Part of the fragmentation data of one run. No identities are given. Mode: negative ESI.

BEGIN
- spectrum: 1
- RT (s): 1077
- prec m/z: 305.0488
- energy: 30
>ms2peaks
130.0154   15
131.0125   15
144.0314   8
145.0289   24
154.9916   10
159.0446   7
173.0272   34
174.0224   100
175.0195   47
181.0085   9
192.9874   7
220.9831   11
234.1844   16
243.0309   8
244.0294   6
244.9819   15
261.0400   14
262.0392   17
264.9870   14
286.0413   9
287.0397   56
288.0342   42
END

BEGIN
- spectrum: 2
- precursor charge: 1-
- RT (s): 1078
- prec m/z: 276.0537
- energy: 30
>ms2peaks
129.0198   6
130.0153   69
131.0123   100
144.0314   34
145.0284   47
192.9899   6
231.0517   6
232.0474   27
233.0429   15
244.0256   5
258.0412   7
259.0381   4
276.0552   10
END

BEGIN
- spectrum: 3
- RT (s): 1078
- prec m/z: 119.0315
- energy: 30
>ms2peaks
50.2017   20
60.2471   23
65.2340   20
70.3473   100
114.4061   21
END

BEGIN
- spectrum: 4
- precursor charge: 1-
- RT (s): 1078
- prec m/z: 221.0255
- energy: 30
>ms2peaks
89.0035   25
92.9939   4
103.9191   6
119.0313   5
130.0167   7
131.0123   23
137.0005   6
144.0314   7
145.0286   23
147.0320   3
154.9916   8
157.0078   5
173.0227   6
174.0237   33
175.0186   100
176.0185   10
177.8445   6
180.9900   6
184.8784   10
185.8744   40
191.0141   7
END

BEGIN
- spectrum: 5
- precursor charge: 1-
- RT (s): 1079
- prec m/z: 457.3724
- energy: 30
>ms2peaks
295.2468   7
313.2577   23
314.2586   2
331.2687   26
332.2722   3
367.3062   10
368.3086   2
385.3159   60
386.3154   8
457.3710   100
END

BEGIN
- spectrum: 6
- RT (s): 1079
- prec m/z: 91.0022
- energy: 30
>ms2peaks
57.0333   78
61.3286   81
66.5226   86
72.9260   100
79.4683   96
END

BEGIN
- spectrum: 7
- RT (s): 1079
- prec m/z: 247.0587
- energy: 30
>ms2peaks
87.0052   8
101.0210   7
102.0038   12
102.9998   9
112.9849   4
130.9910   6
173.0271   35
174.0223   46
176.9962   12
178.9905   5
185.8743   5
198.9984   4
200.0222   4
201.0217   38
202.0173   64
206.9875   6
217.0360   7
218.0309   14
219.0300   10
220.0296   9
226.9917   12
247.0584   100
END

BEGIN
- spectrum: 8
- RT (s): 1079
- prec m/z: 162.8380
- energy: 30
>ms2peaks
61.0087   1
83.0201   1
88.0075   1
89.0041   7
92.1080   2
92.9947   5
116.9982   4
118.9908   21
130.0153   2
131.0123   3
142.9911   9
144.0314   2
145.0285   2
162.8380   100
END

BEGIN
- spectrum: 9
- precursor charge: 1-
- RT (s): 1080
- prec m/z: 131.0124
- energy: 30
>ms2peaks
57.9085   77
71.9431   79
126.1752   75
131.0138   100
END

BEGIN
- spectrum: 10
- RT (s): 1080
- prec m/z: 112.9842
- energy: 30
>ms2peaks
68.9943   100
112.9837   3
END

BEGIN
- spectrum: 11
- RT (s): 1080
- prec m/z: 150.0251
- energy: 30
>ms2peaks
104.0196   67
105.0159   100
130.0154   25
131.0118   27
END

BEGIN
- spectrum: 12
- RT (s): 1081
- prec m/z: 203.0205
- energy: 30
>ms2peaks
129.0198   7
130.0153   19
157.0152   32
158.0108   100
END

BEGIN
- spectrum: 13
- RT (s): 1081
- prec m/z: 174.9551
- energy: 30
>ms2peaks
111.0053   5
118.9648   9
146.9595   100
154.9920   10
160.9762   12
174.9561   12
END

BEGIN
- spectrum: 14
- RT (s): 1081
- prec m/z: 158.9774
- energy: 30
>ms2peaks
86.9921   4
97.0644   3
102.9878   8
114.9874   11
130.0166   44
131.0122   100
END

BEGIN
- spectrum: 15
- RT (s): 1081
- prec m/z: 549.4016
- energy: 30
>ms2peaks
53.0235   14
71.9073   24
100.9411   17
105.8569   13
129.1493   15
210.0404   15
323.0853   16
340.9816   19
359.2486   16
455.8163   15
503.3929   100
504.4014   19
END

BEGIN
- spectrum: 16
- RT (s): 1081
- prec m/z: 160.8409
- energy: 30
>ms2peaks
57.0329   2
67.9374   1
83.8718   1
87.0052   2
87.9934   1
99.0434   2
104.0196   3
105.0159   4
116.9274   5
120.9890   3
122.0896   1
131.9835   4
132.9796   7
140.9947   2
142.9246   2
160.8404   100
END

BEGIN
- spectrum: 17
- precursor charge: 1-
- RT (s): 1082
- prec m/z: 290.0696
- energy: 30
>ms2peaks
129.0199   6
130.0154   48
131.0124   64
143.0349   10
144.0315   76
145.0285   100
158.0467   7
159.0443   13
186.9973   19
204.9882   4
207.0042   12
228.9902   4
244.0294   4
245.0668   5
246.0632   20
247.0583   14
248.9961   4
258.0416   7
259.0431   4
270.9798   4
272.0577   4
290.0709   6
END

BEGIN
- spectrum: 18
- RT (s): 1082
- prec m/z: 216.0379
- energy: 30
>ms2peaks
72.9249   2
85.0125   4
86.0085   9
87.0052   6
111.0075   3
113.0031   2
120.8830   2
129.0185   2
130.0153   3
133.0091   4
142.0390   2
143.0350   18
152.9960   5
161.9196   2
170.0334   4
171.0305   54
173.0465   3
176.9972   2
197.0033   4
199.0224   5
216.0384   100
END

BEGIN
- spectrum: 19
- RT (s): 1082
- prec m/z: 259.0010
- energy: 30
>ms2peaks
64.8826   3
102.9472   15
117.8673   3
128.0234   16
129.0198   100
130.0152   74
131.0123   6
146.9372   47
154.9917   30
174.9973   51
190.9290   5
192.9874   9
195.0044   10
198.9825   6
215.0422   7
216.0385   25
217.0361   22
218.9870   8
238.9924   7
241.0380   7
242.0354   17
END

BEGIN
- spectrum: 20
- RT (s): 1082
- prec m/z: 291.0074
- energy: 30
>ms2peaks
130.0154   24
131.0125   71
144.0316   38
145.0285   100
158.0486   4
159.0446   10
166.9918   7
186.9973   40
204.9882   5
207.0051   18
217.0330   3
218.0311   5
227.0114   4
233.0432   4
244.0294   5
245.0268   5
246.0641   11
247.0571   16
258.0416   5
259.0392   6
270.9798   8
273.0564   5
END

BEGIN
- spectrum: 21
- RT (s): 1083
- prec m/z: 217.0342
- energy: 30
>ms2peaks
86.0085   6
87.0052   5
113.0031   2
133.0091   2
143.0350   7
144.0315   17
152.9960   2
171.0305   19
172.0275   55
174.0418   2
199.0224   2
200.0197   3
217.0330   100
END

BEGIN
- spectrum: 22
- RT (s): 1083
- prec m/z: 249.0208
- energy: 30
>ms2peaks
89.0034   5
102.9998   17
112.9836   15
131.0123   7
145.0086   5
157.0078   6
164.9958   5
174.0223   41
175.0193   73
184.0017   6
188.9970   6
202.0170   41
203.0150   100
209.0019   5
217.0330   5
218.0309   13
219.0267   13
220.0296   9
221.0262   13
228.9899   17
231.0483   9
232.0476   8
END

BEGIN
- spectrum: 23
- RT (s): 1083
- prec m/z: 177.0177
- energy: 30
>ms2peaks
52.9222   6
62.9869   7
67.9900   5
72.9255   7
75.0241   7
86.0085   6
91.0177   6
92.9939   100
102.0037   7
103.0186   6
110.0881   7
113.0009   100
130.9955   31
132.0119   28
133.0062   6
141.8673   10
145.0285   14
147.9631   7
156.9891   10
177.0173   20
END

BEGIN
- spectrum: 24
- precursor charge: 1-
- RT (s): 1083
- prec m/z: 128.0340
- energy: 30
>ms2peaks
71.2353   41
108.4018   17
116.4373   20
128.0345   100
END

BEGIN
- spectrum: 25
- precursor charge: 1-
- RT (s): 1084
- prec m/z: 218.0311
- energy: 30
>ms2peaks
86.0085   2
87.0052   6
143.0349   2
144.0314   10
145.0285   11
171.0301   3
172.0275   33
173.0226   34
175.0391   1
200.0191   2
201.0160   1
218.0311   100
END

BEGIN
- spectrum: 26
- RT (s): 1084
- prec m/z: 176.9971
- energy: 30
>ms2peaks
75.0247   9
87.0052   7
92.9939   97
100.0429   5
102.0037   6
113.0007   100
113.9282   6
130.0153   6
130.9955   29
132.0122   40
133.0077   7
141.8673   13
145.9088   5
156.9910   9
END

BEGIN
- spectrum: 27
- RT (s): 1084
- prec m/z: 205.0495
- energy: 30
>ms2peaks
130.0153   8
131.0123   20
158.0109   29
159.0084   100
END

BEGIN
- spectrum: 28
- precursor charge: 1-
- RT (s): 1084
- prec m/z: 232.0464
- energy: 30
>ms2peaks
86.0086   2
87.0051   5
99.9243   2
101.0210   3
102.0039   2
103.0008   1
115.9194   3
116.9274   1
144.9225   2
169.0075   1
175.9410   1
185.8743   1
186.9340   1
187.0429   2
187.8708   2
192.9900   1
204.9882   1
212.9960   1
213.8685   1
214.0347   1
218.9224   1
232.0475   100
END

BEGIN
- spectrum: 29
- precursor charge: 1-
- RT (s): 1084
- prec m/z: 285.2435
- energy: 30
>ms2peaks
62.0566   1
121.9515   2
123.8930   2
137.0005   2
140.8217   1
160.9856   1
180.9923   3
200.9971   1
216.9905   3
233.2796   1
239.2378   32
240.2413   3
244.9825   8
264.9884   6
285.2446   100
END

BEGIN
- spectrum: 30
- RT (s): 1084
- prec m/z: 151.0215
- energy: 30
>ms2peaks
92.9267   5
104.0197   17
105.0159   100
130.0153   6
131.0128   25
END

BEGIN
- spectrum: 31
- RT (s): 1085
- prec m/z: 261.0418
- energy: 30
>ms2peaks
129.0198   25
130.0167   100
131.0123   63
216.0355   4
217.0328   18
218.0308   25
219.0267   4
243.0307   10
244.0289   8
261.0435   10
END

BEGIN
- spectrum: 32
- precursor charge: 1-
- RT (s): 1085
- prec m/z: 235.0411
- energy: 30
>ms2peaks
71.9599   4
87.0037   4
89.0034   14
102.0037   17
102.9997   100
130.9939   7
145.0285   12
151.0000   11
159.0084   12
166.9918   4
170.9858   14
174.0244   11
175.0194   6
188.0395   41
189.0361   78
191.0141   5
194.9863   13
203.0149   6
214.9939   27
217.0333   23
218.0322   29
235.0422   20
END

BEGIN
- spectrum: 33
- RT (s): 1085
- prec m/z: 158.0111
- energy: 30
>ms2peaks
70.9976   4
92.9947   3
102.9878   7
114.9874   14
129.0200   10
130.0153   100
131.0123   96
158.0109   25
END

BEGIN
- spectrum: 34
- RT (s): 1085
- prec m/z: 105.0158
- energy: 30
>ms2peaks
50.4563   62
62.6290   62
71.9391   100
102.5866   65
END

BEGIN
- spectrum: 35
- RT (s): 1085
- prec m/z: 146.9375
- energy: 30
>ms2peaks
87.9246   96
102.9473   100
122.1306   59
END

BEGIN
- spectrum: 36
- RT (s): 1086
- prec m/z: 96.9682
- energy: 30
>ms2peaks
71.3061   3
78.9575   100
END

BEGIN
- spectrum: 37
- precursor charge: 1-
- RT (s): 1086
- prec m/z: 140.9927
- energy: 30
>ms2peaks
57.7596   31
65.8302   28
70.3439   100
75.8895   28
89.7681   28
96.1253   31
97.7227   39
99.1614   27
104.5753   28
106.3431   31
END

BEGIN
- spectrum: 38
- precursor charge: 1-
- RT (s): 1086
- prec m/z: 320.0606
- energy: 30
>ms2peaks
130.0167   29
131.0123   44
174.0245   97
175.0194   100
188.0393   62
189.0368   53
194.9863   14
214.9943   23
234.9991   12
236.9969   14
240.9919   12
244.0258   17
260.9958   13
275.0574   14
276.0551   25
277.0497   13
278.9843   13
288.0340   38
289.0334   15
301.0522   34
302.0497   83
303.0489   23
END

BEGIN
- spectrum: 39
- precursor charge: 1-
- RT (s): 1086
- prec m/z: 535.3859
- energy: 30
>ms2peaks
72.0834   6
94.9789   13
122.9747   4
140.9852   4
227.9290   4
347.3646   4
390.9805   4
434.8922   4
480.6873   4
489.3795   100
490.3881   15
END

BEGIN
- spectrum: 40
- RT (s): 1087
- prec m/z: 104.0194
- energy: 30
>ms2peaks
70.7192   100
79.6541   49
80.5681   46
85.7692   48
END

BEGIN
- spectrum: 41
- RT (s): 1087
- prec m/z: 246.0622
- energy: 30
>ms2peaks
86.0093   3
87.0052   5
100.0249   4
101.0210   7
102.0037   4
115.0191   2
130.9924   3
172.0297   3
173.0274   17
176.9972   5
180.9873   11
198.9984   2
200.0222   5
201.0222   19
204.9882   8
206.9875   4
217.0330   4
218.0306   9
219.0300   5
224.9972   6
226.9951   4
246.0632   100
END

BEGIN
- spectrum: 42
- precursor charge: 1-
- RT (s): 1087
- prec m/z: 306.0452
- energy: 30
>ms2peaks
71.0021   6
96.9584   9
130.0149   17
131.0124   23
145.0285   10
173.0271   14
174.0242   95
175.0191   100
181.0062   4
234.1879   10
235.1905   4
243.0309   7
244.0294   11
244.9831   5
262.0385   16
263.0353   10
264.9884   6
266.9874   17
287.0398   23
288.0336   65
289.0324   27
306.0432   4
END

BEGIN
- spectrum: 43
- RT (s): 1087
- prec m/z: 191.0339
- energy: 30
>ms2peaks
58.9932   11
87.9239   5
102.9473   100
103.9190   5
111.0076   4
130.0154   3
146.9373   36
160.8405   3
170.9858   6
END

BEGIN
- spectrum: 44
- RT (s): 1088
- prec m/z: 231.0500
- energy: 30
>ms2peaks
86.0086   6
87.0051   5
99.9249   4
101.0210   3
102.0037   1
108.0398   1
111.0075   1
115.9194   4
116.9274   1
126.9707   1
131.0123   1
143.9511   1
144.9225   2
147.0049   1
170.9858   1
182.9879   2
185.8743   2
187.8708   3
190.9916   3
210.9993   4
214.0347   2
231.0516   100
END

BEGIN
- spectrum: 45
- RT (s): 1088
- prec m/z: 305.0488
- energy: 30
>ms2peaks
130.0156   17
131.0122   15
144.0314   10
145.0284   24
159.0446   10
173.0271   41
174.0243   100
175.0194   55
181.0085   9
201.0133   9
216.9905   7
220.9836   14
234.1841   16
243.0309   7
244.0258   12
244.9829   18
261.0438   12
262.0389   15
264.9865   18
286.0413   10
287.0397   53
288.0336   45
END

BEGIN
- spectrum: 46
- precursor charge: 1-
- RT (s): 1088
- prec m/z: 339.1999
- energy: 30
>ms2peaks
134.1720   1
186.9995   1
200.8944   1
214.9943   1
230.9850   1
232.9825   1
254.9866   2
270.1482   1
278.9887   3
298.9919   1
310.8212   1
339.2029   100
END

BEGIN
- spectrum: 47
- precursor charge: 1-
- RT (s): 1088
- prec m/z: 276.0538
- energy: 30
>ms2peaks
129.0199   6
130.0153   67
131.0123   100
143.0352   3
144.0314   33
145.0284   44
192.9903   6
231.0516   7
232.0473   25
233.0430   18
244.0285   5
258.0412   8
259.0393   4
276.0547   9
END

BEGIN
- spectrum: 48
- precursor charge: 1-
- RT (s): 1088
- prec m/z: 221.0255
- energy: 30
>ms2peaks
58.9931   4
89.0035   23
92.9947   8
103.9191   7
113.0008   7
119.0313   4
130.0153   7
131.0122   19
137.0020   5
144.0314   6
145.0284   20
154.9916   11
157.0078   5
173.0227   7
174.0233   31
175.0184   100
176.0185   7
177.8445   12
180.9900   6
184.8784   12
185.8743   39
191.0141   8
END

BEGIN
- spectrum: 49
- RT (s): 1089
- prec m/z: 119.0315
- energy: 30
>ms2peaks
60.6783   99
63.7462   86
90.1493   100
92.0476   97
92.8639   98
END

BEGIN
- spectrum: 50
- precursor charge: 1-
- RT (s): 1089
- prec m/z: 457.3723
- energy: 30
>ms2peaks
131.0152   2
295.2472   9
313.2576   21
314.2591   2
331.2685   24
332.2706   3
367.3057   10
385.3157   54
386.3151   7
457.3709   100
END

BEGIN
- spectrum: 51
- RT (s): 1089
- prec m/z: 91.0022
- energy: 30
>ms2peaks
57.7917   50
64.3966   54
65.1985   48
70.3193   52
71.3238   100
71.7329   51
78.8663   48
END

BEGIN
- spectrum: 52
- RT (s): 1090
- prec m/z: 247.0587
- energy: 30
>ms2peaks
87.0052   7
101.0210   8
102.0037   6
102.9998   9
112.9837   4
117.0162   4
130.9910   5
173.0272   33
174.0224   51
176.9972   8
178.9928   5
184.0017   4
186.9995   3
201.0215   35
202.0174   58
206.9875   4
217.0357   10
218.0315   11
219.0298   13
220.0296   9
226.9919   8
247.0584   100
END

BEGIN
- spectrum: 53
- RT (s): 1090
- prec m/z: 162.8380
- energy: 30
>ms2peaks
88.0075   2
89.0034   6
90.8819   1
92.9939   4
94.9930   2
116.9982   2
118.9907   23
131.0123   5
142.9913   8
144.0314   2
145.0285   2
147.8283   1
162.8380   100
END

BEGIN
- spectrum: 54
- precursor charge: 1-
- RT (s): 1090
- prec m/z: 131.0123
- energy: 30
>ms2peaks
51.5241   100
52.2641   96
53.7266   85
85.2524   92
87.0437   85
96.0047   86
131.0123   93
END

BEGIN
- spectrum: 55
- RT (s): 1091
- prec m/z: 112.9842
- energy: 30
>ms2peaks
68.9943   100
112.9849   6
END

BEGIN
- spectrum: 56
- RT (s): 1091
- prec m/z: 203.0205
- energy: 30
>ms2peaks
129.0198   7
130.0167   17
157.0152   34
158.0109   100
END

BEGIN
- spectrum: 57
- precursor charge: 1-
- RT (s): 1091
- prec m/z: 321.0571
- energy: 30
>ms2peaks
130.0153   17
131.0123   55
174.0241   57
175.0191   100
183.9710   10
188.0395   27
189.0359   76
216.9905   28
232.9858   20
236.9969   23
240.9919   21
245.0231   13
254.9866   11
260.9958   28
276.0551   18
277.0497   13
281.0063   18
288.0340   17
289.0334   31
300.9928   13
302.0499   71
303.0480   56
END

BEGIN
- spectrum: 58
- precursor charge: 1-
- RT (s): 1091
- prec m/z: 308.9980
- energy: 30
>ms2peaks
56.9619   5
131.0123   15
145.0285   6
204.9883   100
207.8546   5
218.0311   7
219.0270   7
224.9943   45
228.9902   9
245.0013   8
248.9961   9
288.9915   14
290.0381   7
308.9997   11
END

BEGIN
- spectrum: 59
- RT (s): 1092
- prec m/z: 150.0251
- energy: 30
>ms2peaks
68.9937   4
103.0236   4
104.0195   60
105.0158   100
130.0153   27
131.0120   30
END

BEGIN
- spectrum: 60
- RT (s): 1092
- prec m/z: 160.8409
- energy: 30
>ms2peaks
57.0329   1
87.0052   2
99.0434   2
104.0196   2
105.0159   6
115.0191   2
116.9276   7
120.9890   2
130.0167   2
131.9835   4
132.9799   13
140.9947   2
142.9246   3
160.8404   100
END

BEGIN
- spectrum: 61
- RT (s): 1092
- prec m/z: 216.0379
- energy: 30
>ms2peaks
85.0125   3
86.0085   10
87.0052   4
111.0075   3
114.9185   2
130.0167   2
133.0106   4
142.0390   2
143.0350   20
152.9960   7
157.8622   2
170.0334   7
171.0305   54
173.0465   2
197.0007   3
199.0224   5
216.0385   100
END

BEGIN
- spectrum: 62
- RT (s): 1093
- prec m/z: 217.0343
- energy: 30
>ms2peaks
86.0085   5
87.0053   6
143.0352   7
144.0316   20
171.0305   20
172.0276   61
199.0224   2
200.0193   3
217.0330   100
END

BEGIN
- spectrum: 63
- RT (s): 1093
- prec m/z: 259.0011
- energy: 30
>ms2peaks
102.9473   12
128.0233   18
129.0199   100
130.0166   82
131.0123   9
143.9004   4
146.9372   36
154.9916   33
174.9973   61
192.9900   6
195.0044   10
198.9825   6
215.0422   4
216.0386   32
217.0356   21
218.9870   5
230.9850   4
232.0476   4
241.0380   7
242.0356   20
END

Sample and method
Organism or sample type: Homo sapiens
MS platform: Agilent 6545 QTOF
Extract: 80% methanol
Strain: MDA-MB-231
Material: breast cancer cells
Genotype: KDM2B knockdown (shKDM2B)
Run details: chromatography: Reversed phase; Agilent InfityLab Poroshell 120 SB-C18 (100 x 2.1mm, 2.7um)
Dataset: Transcriptional regulation of amino acid metabolism by KDM2B
Accession: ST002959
